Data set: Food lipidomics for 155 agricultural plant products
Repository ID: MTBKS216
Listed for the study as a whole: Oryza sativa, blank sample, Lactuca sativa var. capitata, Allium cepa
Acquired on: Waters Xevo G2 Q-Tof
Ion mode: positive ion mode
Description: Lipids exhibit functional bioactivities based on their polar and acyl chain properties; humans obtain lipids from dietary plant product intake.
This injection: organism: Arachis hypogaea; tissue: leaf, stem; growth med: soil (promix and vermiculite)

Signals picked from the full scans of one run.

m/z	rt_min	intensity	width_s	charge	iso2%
169.133	12.34	1.2e3	14	-	-
872.565	12.35	4.6e2	2	-	-
285.213	12.35	3.8e2	2	-	-
207.162	12.36	4.3e2	3	-	-
871.586	12.37	5.4e2	4	-	-
199.172	12.37	3.7e2	3	-	-
894.560	12.37	3.8e2	3	-	-
427.367	12.37	5.0e2	5	-	-
279.163	12.37	3.6e2	3	-	-
338.343	12.37	3.4e2	5	-	-
141.089	12.38	3.6e2	2	-	-
170.131	12.38	1.1e3	2	-	-
183.150	12.39	8.6e2	1	-	-
167.035	12.39	5.6e2	3	-	-
118.087	12.39	5.8e2	3	-	-
894.533	12.40	4.2e2	1	-	-
409.379	12.40	4.0e2	4	-	-
190.959	12.40	1.2e3	3	-	-
715.517	12.40	4.1e2	1	1	-
301.209	12.40	6.8e2	1	-	-
871.566	12.41	5.2e2	2	-	-
156.139	12.41	4.2e2	2	-	-
985.953	12.41	3.7e2	2	-	-
392.287	12.41	7.4e2	1	-	-
758.566	12.42	6.5e2	3	-	-
207.160	12.42	3.8e2	3	-	-
1244.068	12.42	3.6e2	3	-	-
909.912	12.42	1.2e3	3	-	-
690.522	12.42	5.5e2	2	-	-
155.105	12.43	3.5e2	2	-	-
129.105	12.43	4.3e2	5	-	-
984.930	12.43	3.8e2	1	-	-
908.909	12.44	1.6e3	4	-	-
872.576	12.44	4.6e2	3	-	-
219.176	12.44	3.6e2	1	-	-
188.960	12.44	8.1e2	8	-	-
190.948	12.44	6.0e2	2	-	-
450.359	12.44	3.8e2	3	-	-
717.450	12.44	4.7e2	2	-	-
1245.060	12.44	3.6e2	2	-	-
